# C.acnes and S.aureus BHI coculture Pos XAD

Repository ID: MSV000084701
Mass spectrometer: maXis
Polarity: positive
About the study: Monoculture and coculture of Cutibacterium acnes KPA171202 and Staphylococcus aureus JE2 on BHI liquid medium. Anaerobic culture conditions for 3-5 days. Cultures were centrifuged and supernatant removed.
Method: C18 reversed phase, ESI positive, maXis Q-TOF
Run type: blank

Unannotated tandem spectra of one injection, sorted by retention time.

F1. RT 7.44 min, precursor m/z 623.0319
- 125.990   4
- 269.938   4
- 287.945   6
- 289.945   6
- 290.925   5
- 291.941   5
- 292.925   4
- 309.948   4
- 331.954   12
- 333.948   4
- 349.968   4
- 351.959   9
- 353.957   5
- 393.972   21
- 395.964   7
- 413.978   16
- 415.972   16
- 416.971   5
- 455.986   22
- 457.983   7
- 475.993   27
- 477.989   45
- 478.988   4
- 540.007   100
- 541.005   13
- 558.016   37
- 559.014   4
- 623.033   91

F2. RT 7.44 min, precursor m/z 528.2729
- 102.058   1
- 115.091   1
- 134.046   1
- 135.117   1
- 152.095   1
- 170.049   1
- 173.090   2
- 173.130   1
- 187.109   3
- 209.058   2
- 212.913   2
- 217.082   2
- 218.098   1
- 229.100   1
- 230.125   1
- 261.037   1
- 318.072   2
- 331.138   1
- 340.145   1
- 466.296   1
- 525.261   1
- 528.273   100

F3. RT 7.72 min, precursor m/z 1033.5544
- 215.143   5
- 229.152   6
- 244.124   6
- 245.110   10
- 326.211   5
- 466.301   5
- 467.305   7
- 489.272   7
- 507.294   6
- 528.273   100
- 529.270   27
- 530.263   9
- 547.203   6
- 722.356   5
- 896.517   6
- 1033.567   20

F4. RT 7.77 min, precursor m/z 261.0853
- 115.050   10
- 128.107   5
- 142.063   16
- 143.066   8
- 144.076   5
- 145.076   5
- 151.988   6
- 153.075   6
- 170.059   100
- 171.068   15
- 186.098   7
- 188.068   34
- 189.075   7
- 245.151   6

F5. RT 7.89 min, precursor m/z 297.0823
- 123.081   7
- 182.113   7
- 200.085   7
- 225.043   61
- 226.039   10
- 227.029   11
- 251.152   7
- 265.020   27
- 266.019   11
- 266.998   75
- 268.003   21
- 268.994   14
- 281.053   26
- 282.051   18
- 283.030   100
- 284.026   50
- 285.024   13

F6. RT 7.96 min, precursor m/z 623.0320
- 125.992   5
- 269.938   5
- 274.933   4
- 288.928   4
- 289.943   6
- 290.926   4
- 291.935   4
- 329.961   5
- 331.951   15
- 333.949   4
- 351.962   11
- 353.957   6
- 373.965   6
- 391.973   4
- 393.970   23
- 395.967   5
- 411.978   4
- 413.977   16
- 415.971   16
- 455.989   16
- 457.986   6
- 475.994   21
- 477.991   37
- 540.006   100
- 541.011   13
- 558.016   34
- 559.020   6
- 623.031   82

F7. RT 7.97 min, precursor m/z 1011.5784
- 186.080   2
- 274.083   2
- 306.060   1
- 341.180   2
- 378.221   1
- 390.098   2
- 461.279   1
- 488.266   2
- 488.297   2
- 489.285   2
- 506.294   3
- 524.214   2
- 526.245   1
- 528.274   100
- 529.217   2
- 529.274   25
- 529.406   2
- 530.275   10
- 531.274   1
- 1011.593   2

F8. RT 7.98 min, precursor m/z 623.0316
- 269.936   4
- 287.948   4
- 289.943   7
- 290.925   5
- 291.937   8
- 329.952   4
- 331.952   15
- 333.947   3
- 351.959   6
- 352.947   4
- 353.954   5
- 373.960   5
- 393.969   22
- 413.979   13
- 415.974   12
- 455.989   17
- 457.984   6
- 475.992   21
- 477.988   38
- 478.990   4
- 494.001   4
- 540.005   100
- 541.007   12
- 558.016   28
- 559.024   4
- 623.032   88

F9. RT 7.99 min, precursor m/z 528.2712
- 137.059   1
- 142.074   1
- 152.069   1
- 166.087   1
- 170.061   1
- 177.980   1
- 207.075   1
- 290.126   1
- 340.073   1
- 370.163   1
- 528.273   100

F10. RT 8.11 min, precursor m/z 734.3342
- 115.054   8
- 153.049   7
- 219.130   6
- 227.099   6
- 229.106   8
- 229.148   6
- 247.120   6
- 272.120   6
- 466.296   6
- 488.284   14
- 528.274   100
- 529.276   24
- 530.280   9
- 567.721   7
- 636.185   6
- 639.302   6

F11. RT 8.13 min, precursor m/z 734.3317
- 98.063   7
- 120.080   6
- 133.058   6
- 184.099   7
- 189.058   8
- 209.121   10
- 229.100   7
- 229.149   6
- 231.136   11
- 269.099   6
- 284.119   5
- 289.039   5
- 305.176   5
- 330.134   6
- 423.247   6
- 431.067   5
- 488.220   5
- 488.273   18
- 528.267   100
- 529.279   22
- 530.280   8
- 635.172   6

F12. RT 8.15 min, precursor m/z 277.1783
- 123.047   6
- 124.085   5
- 129.064   6
- 140.046   5
- 147.044   100
- 148.047   9
- 156.011   7
- 156.083   18
- 157.082   11
- 165.054   23
- 166.054   11
- 167.078   6
- 168.081   7
- 183.095   6
- 184.076   60
- 185.079   17
- 198.054   9
- 202.083   24
- 203.079   11
- 203.105   17
- 204.109   12
- 210.041   6
- 212.069   7
- 213.136   5
- 219.058   8
- 219.173   6
- 233.038   5
- 275.285   9

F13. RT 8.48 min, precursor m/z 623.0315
- 125.991   4
- 267.943   4
- 287.944   5
- 289.938   5
- 291.939   6
- 331.950   10
- 349.961   3
- 351.963   7
- 353.953   4
- 373.967   4
- 393.970   23
- 411.977   4
- 413.973   14
- 415.972   18
- 455.986   19
- 457.985   5
- 475.994   24
- 477.988   40
- 478.979   6
- 540.006   100
- 541.010   15
- 558.018   27
- 559.017   4
- 623.033   95

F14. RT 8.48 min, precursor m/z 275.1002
- 107.092   5
- 118.065   11
- 145.099   5
- 146.063   5
- 146.101   5
- 147.041   5
- 153.061   7
- 156.084   18
- 157.050   5
- 159.098   9
- 161.055   5
- 168.073   8
- 170.080   5
- 184.073   100
- 185.079   11
- 185.107   7
- 188.068   6
- 198.055   6
- 202.085   26
- 240.069   10
- 256.267   5

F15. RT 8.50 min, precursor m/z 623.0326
- 125.990   5
- 269.941   4
- 274.931   4
- 287.949   5
- 289.943   6
- 290.926   5
- 291.942   4
- 331.951   15
- 333.951   5
- 351.959   8
- 353.956   4
- 354.938   4
- 371.967   4
- 373.965   5
- 393.969   24
- 395.966   6
- 413.972   16
- 415.973   11
- 455.988   20
- 457.977   8
- 475.991   24
- 477.992   42
- 478.982   4
- 540.006   100
- 541.009   12
- 558.017   31
- 559.017   5
- 623.031   81

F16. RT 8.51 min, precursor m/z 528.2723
- 200.047   1
- 206.096   1
- 283.080   1
- 317.164   1
- 466.289   1
- 528.272   100

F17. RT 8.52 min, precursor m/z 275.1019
- 118.064   10
- 130.072   6
- 142.061   5
- 156.081   17
- 159.094   12
- 168.082   13
- 169.077   9
- 174.065   5
- 184.074   100
- 185.078   18
- 198.049   10
- 202.087   42
- 203.092   18
- 212.069   15
- 240.068   12

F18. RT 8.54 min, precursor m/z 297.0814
- 95.052   7
- 102.095   6
- 124.044   7
- 130.081   10
- 147.114   6
- 161.096   7
- 191.100   6
- 221.202   6
- 225.019   7
- 225.045   20
- 227.031   9
- 237.189   6
- 248.985   12
- 265.016   12
- 267.004   36
- 267.992   15
- 268.986   6
- 281.052   18
- 283.028   100
- 284.026   31
- 285.007   11

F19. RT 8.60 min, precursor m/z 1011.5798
- 131.008   1
- 170.061   1
- 211.086   1
- 230.106   1
- 291.044   1
- 344.201   2
- 378.286   2
- 379.178   2
- 487.342   1
- 506.294   2
- 528.159   2
- 528.215   3
- 528.273   100
- 529.209   2
- 529.278   37
- 530.275   10
- 531.272   2
- 546.263   1
- 578.231   1
- 760.345   1
- 1011.582   2

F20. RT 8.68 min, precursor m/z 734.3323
- 102.095   6
- 148.005   9
- 187.074   4
- 215.142   4
- 229.159   6
- 342.053   4
- 361.046   7
- 437.193   4
- 467.321   5
- 488.280   7
- 489.282   5
- 506.302   4
- 528.272   100
- 529.280   34
- 530.278   11
- 567.242   4
- 649.334   5

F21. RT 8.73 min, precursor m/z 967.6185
- 126.019   3
- 150.140   2
- 230.110   2
- 247.154   2
- 276.133   2
- 296.085   2
- 307.316   2
- 323.276   3
- 341.285   7
- 344.195   2
- 384.228   2
- 466.297   100
- 467.304   27
- 468.303   6
- 469.299   2
- 484.306   2
- 506.299   2
- 528.273   12
- 529.282   2
- 659.217   2
- 774.122   2
- 967.615   2

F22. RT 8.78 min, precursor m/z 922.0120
- 116.070   6
- 178.048   8
- 326.121   6
- 351.202   5
- 359.083   5
- 437.202   8
- 438.190   6
- 488.267   7
- 528.275   50
- 529.280   14
- 530.283   10
- 586.237   11
- 588.233   6
- 682.254   6
- 790.988   8
- 922.010   100

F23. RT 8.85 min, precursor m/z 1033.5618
- 226.114   5
- 317.013   5
- 326.202   6
- 355.161   5
- 454.241   5
- 466.300   6
- 488.273   8
- 506.295   5
- 528.272   100
- 529.273   26
- 531.260   5
- 546.202   5
- 646.181   5
- 739.274   5
- 953.549   5
- 1033.562   35

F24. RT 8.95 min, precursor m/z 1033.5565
- 189.088   5
- 213.070   6
- 283.107   6
- 318.169   5
- 442.143   6
- 479.148   5
- 506.281   10
- 528.271   100
- 529.268   37
- 530.270   11
- 546.247   5
- 631.215   8
- 658.325   5
- 1031.431   5
- 1031.522   7
- 1033.564   50

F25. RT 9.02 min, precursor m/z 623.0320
- 269.936   5
- 274.933   4
- 287.947   4
- 289.943   5
- 290.926   6
- 291.936   4
- 292.920   4
- 329.965   6
- 331.954   15
- 333.952   4
- 349.962   4
- 351.957   9
- 352.941   4
- 393.969   27
- 395.966   7
- 413.976   18
- 415.971   12
- 455.986   20
- 457.981   9
- 475.994   23
- 477.988   40
- 478.987   7
- 540.006   98
- 541.009   13
- 558.017   29
- 559.019   4
- 623.033   100

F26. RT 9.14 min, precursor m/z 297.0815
- 109.064   6
- 137.135   5
- 152.021   5
- 154.013   5
- 225.041   17
- 226.050   7
- 227.015   8
- 227.039   5
- 247.017   5
- 248.991   6
- 250.161   9
- 265.018   20
- 267.000   70
- 267.170   5
- 267.992   10
- 270.020   5
- 281.049   24
- 283.030   100
- 284.034   11
- 285.027   18

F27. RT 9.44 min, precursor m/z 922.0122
- 109.105   5
- 189.121   5
- 466.980   5
- 528.197   5
- 528.266   28
- 529.275   6
- 586.233   11
- 588.232   6
- 918.271   5
- 922.005   100

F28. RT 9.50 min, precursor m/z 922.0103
- 211.158   4
- 263.181   5
- 343.226   5
- 355.084   5
- 437.200   5
- 438.204   5
- 466.298   5
- 514.954   5
- 528.219   7
- 528.275   29
- 529.280   20
- 530.272   5
- 550.484   6
- 551.475   5
- 586.236   8
- 600.997   4
- 922.023   100

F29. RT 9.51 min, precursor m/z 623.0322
- 125.991   5
- 289.941   9
- 290.924   4
- 291.940   4
- 331.952   11
- 333.951   4
- 351.961   8
- 353.954   5
- 373.964   4
- 393.970   26
- 395.965   4
- 411.976   4
- 413.973   17
- 415.968   13
- 455.987   20
- 457.982   6
- 475.991   20
- 477.987   36
- 478.988   6
- 540.004   100
- 541.007   15
- 558.018   33
- 559.015   4
- 623.032   91

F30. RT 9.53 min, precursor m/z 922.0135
- 147.002   4
- 269.191   5
- 295.986   5
- 335.026   4
- 423.228   4
- 437.194   4
- 441.091   4
- 441.212   6
- 528.268   30
- 529.275   5
- 530.274   6
- 586.224   12
- 789.987   6
- 844.428   4
- 922.016   100

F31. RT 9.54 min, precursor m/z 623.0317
- 204.971   4
- 269.936   6
- 287.948   5
- 289.944   9
- 290.926   4
- 291.938   6
- 311.947   4
- 329.957   6
- 331.954   14
- 333.946   5
- 351.959   9
- 352.948   4
- 353.955   5
- 373.966   5
- 393.970   21
- 395.964   4
- 413.977   16
- 415.972   12
- 455.986   19
- 457.983   8
- 475.993   24
- 477.989   46
- 478.989   5
- 540.007   100
- 541.009   13
- 558.017   33
- 559.018   3
- 623.032   86

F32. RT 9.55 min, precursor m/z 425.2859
- 95.082   3
- 157.099   3
- 222.103   3
- 301.136   4
- 324.322   2
- 351.190   3
- 365.183   2
- 377.243   2
- 423.241   3
- 425.287   100

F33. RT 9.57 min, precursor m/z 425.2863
- 152.079   3
- 155.026   3
- 184.977   3
- 207.108   3
- 211.109   3
- 218.105   4
- 233.070   3
- 333.074   3
- 361.340   3
- 364.155   3
- 381.291   4
- 425.287   100

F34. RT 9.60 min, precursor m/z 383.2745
- 97.103   4
- 126.094   9
- 137.025   4
- 166.087   4
- 173.094   6
- 180.104   4
- 206.116   8
- 222.112   4
- 225.160   7
- 226.168   4
- 234.111   10
- 235.115   4
- 265.153   6
- 266.163   4
- 279.170   9
- 291.170   20
- 292.170   5
- 323.231   4
- 336.223   34
- 337.228   5
- 338.233   7
- 381.287   29
- 383.276   100

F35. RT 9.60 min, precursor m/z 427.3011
- 109.101   4
- 126.013   4
- 145.104   4
- 155.017   6
- 162.053   6
- 167.102   6
- 171.014   12
- 206.094   4
- 221.123   4
- 298.147   4
- 311.007   4
- 315.120   13
- 324.331   14
- 325.336   7
- 350.158   4
- 425.219   4
- 425.284   18
- 427.303   100

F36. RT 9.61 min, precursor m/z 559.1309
- 223.064   6
- 224.065   5
- 225.044   10
- 226.042   4
- 227.040   7
- 228.040   1
- 267.001   1
- 283.040   2
- 285.008   4
- 286.009   3
- 287.006   4
- 288.014   1
- 289.005   2
- 299.062   9
- 300.062   7
- 301.058   10
- 302.058   6
- 303.056   2
- 305.020   3
- 355.069   4
- 356.072   5
- 357.064   13
- 358.068   4
- 359.062   2
- 372.099   1
- 373.094   2
- 375.077   3
- 559.132   100

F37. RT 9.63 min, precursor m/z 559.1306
- 223.062   10
- 224.064   6
- 225.058   11
- 226.043   6
- 227.041   8
- 228.040   3
- 268.999   1
- 283.046   1
- 285.009   5
- 286.010   5
- 287.006   7
- 288.008   3
- 299.060   7
- 300.064   6
- 301.059   12
- 302.061   5
- 303.018   1
- 303.056   1
- 304.020   2
- 305.020   2
- 355.069   3
- 356.069   5
- 357.069   13
- 358.068   7
- 359.057   2
- 373.097   2
- 374.093   1
- 559.131   100

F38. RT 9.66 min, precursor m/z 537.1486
- 167.053   12
- 207.030   6
- 223.063   62
- 224.064   17
- 225.043   90
- 226.046   15
- 227.036   13
- 266.999   18
- 267.997   5
- 281.049   12
- 282.280   28
- 283.280   8
- 285.008   100
- 286.007   23
- 287.006   15
- 299.062   81
- 299.305   7
- 300.063   24
- 301.059   15
- 303.018   27
- 304.021   6
- 355.068   91
- 356.070   36
- 357.068   17
- 359.031   8
- 371.102   10
- 372.102   5
- 373.081   11

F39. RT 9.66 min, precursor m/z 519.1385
- 149.050   9
- 150.042   4
- 159.080   5
- 167.053   43
- 168.055   6
- 215.134   4
- 225.040   26
- 226.044   6
- 239.092   16
- 240.097   6
- 242.924   4
- 265.014   6
- 281.052   14
- 283.025   8
- 299.060   100
- 300.060   28
- 301.059   14
- 341.008   4
- 342.995   4
- 344.976   43
- 345.975   10
- 359.028   10
- 381.285   4
- 415.029   6
- 417.032   5
- 516.305   5
- 517.276   4
- 517.377   5

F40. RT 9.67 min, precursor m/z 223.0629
- 97.066   31
- 148.031   29
- 167.997   36
- 169.032   29
- 207.033   34
- 209.008   100

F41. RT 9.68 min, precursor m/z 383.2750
- 112.075   16
- 168.100   6
- 176.068   6
- 178.087   8
- 180.103   12
- 182.119   8
- 206.115   6
- 208.097   10
- 221.120   7
- 222.063   8
- 225.157   12
- 234.107   46
- 235.116   11
- 236.130   6
- 263.138   6
- 279.167   20
- 291.170   56
- 292.164   14
- 293.177   8
- 304.953   6
- 308.196   6
- 322.211   7
- 336.181   6
- 336.229   59
- 337.231   12
- 338.335   6
- 381.283   51
- 383.277   100

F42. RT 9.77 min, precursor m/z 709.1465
- 155.142   3
- 223.062   13
- 224.061   9
- 225.057   7
- 226.042   3
- 245.088   3
- 270.252   4
- 283.033   3
- 285.012   4
- 287.001   4
- 299.058   10
- 300.068   4
- 301.062   3
- 339.202   3
- 355.077   8
- 356.070   13
- 357.065   13
- 361.007   3
- 375.080   3
- 377.069   3
- 424.157   3
- 431.095   4
- 447.116   4
- 469.988   4
- 528.270   4
- 607.388   3
- 707.465   4
- 709.150   100

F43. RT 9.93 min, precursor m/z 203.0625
- 96.048   7
- 123.074   6
- 148.142   5
- 159.088   13
- 161.078   5
- 162.106   10
- 163.037   11
- 163.104   6
- 169.072   9
- 170.085   10
- 174.105   8
- 188.039   26
- 203.061   100

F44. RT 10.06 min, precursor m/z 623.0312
- 125.991   4
- 245.936   6
- 247.931   4
- 269.934   5
- 270.981   4
- 287.950   4
- 289.945   7
- 290.925   5
- 291.938   6
- 329.956   4
- 331.952   14
- 351.962   9
- 373.963   5
- 393.969   25
- 395.963   4
- 411.979   3
- 413.979   12
- 415.973   14
- 455.988   18
- 457.983   6
- 475.992   22
- 477.988   36
- 478.993   4
- 495.999   4
- 540.007   95
- 541.013   14
- 558.017   26
- 623.031   100

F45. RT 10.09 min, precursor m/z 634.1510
- 223.064   9
- 224.062   6
- 225.058   8
- 226.045   4
- 227.040   8
- 285.008   5
- 286.007   5
- 287.006   7
- 288.004   4
- 299.062   6
- 300.061   6
- 301.057   11
- 302.060   5
- 303.060   3
- 305.018   3
- 355.069   6
- 356.070   10
- 357.065   16
- 358.069   11
- 359.063   6
- 360.028   2
- 361.024   4
- 362.025   5
- 372.096   2
- 373.098   3
- 374.090   2
- 431.085   2
- 634.150   100

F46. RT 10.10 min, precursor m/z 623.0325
- 204.974   4
- 223.062   3
- 247.935   4
- 287.951   5
- 289.944   8
- 299.063   4
- 331.954   11
- 333.946   4
- 349.963   4
- 351.960   4
- 353.956   5
- 355.068   8
- 373.966   5
- 393.970   18
- 395.961   4
- 411.980   3
- 413.973   11
- 415.973   15
- 455.988   17
- 457.984   5
- 475.992   20
- 477.988   40
- 478.986   5
- 540.006   100
- 541.009   12
- 558.015   27
- 559.022   6
- 623.032   90

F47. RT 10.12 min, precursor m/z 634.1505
- 167.054   3
- 223.062   6
- 224.066   6
- 225.054   6
- 226.044   4
- 227.039   4
- 285.010   5
- 286.012   4
- 287.006   6
- 288.009   2
- 299.061   6
- 300.060   7
- 301.059   10
- 302.061   5
- 303.021   2
- 305.011   2
- 355.068   4
- 356.071   9
- 357.067   14
- 358.068   10
- 359.064   6
- 360.029   3
- 361.026   4
- 362.027   3
- 373.100   2
- 374.095   2
- 375.084   2
- 634.151   100

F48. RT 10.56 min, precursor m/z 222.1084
- 161.115   27
- 163.036   26
- 169.025   27
- 176.082   25
- 191.004   100
- 207.033   84
- 209.011   51

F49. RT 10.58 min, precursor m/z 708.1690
- 167.055   2
- 223.063   6
- 224.063   3
- 225.059   4
- 226.060   2
- 227.041   2
- 285.005   3
- 286.011   2
- 287.007   3
- 299.059   6
- 300.064   5
- 301.059   7
- 302.059   3
- 355.070   6
- 356.069   9
- 357.068   12
- 358.067   7
- 359.026   3
- 359.066   3
- 360.027   5
- 361.025   7
- 362.026   4
- 372.098   2
- 373.098   3
- 374.096   2
- 431.083   3
- 432.086   2
- 708.168   100

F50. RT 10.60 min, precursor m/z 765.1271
- 109.102   1
- 225.043   2
- 239.081   1
- 299.061   2
- 300.063   1
- 309.130   2
- 356.077   3
- 357.068   1
- 373.102   1
- 418.994   1
- 419.990   2
- 423.178   1
- 444.088   1
- 460.946   2
- 467.102   3
- 468.112   2
- 541.113   1
- 707.044   1
- 707.168   100
- 708.028   1
- 708.169   65
- 709.039   1
- 709.168   51
- 710.172   15
- 711.179   5
- 729.136   1
- 730.135   1

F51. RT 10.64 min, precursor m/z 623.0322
- 247.930   5
- 287.949   5
- 289.940   9
- 290.926   6
- 291.941   4
- 292.926   5
- 311.949   4
- 329.957   5
- 331.951   11
- 333.951   7
- 351.958   8
- 352.946   5
- 353.960   8
- 373.963   5
- 393.967   22
- 395.962   4
- 413.979   17
- 415.972   14
- 455.989   18
- 457.973   4
- 475.996   17
- 477.986   41
- 540.006   92
- 541.008   13
- 558.015   30
- 559.014   4
- 621.431   4
- 623.031   100
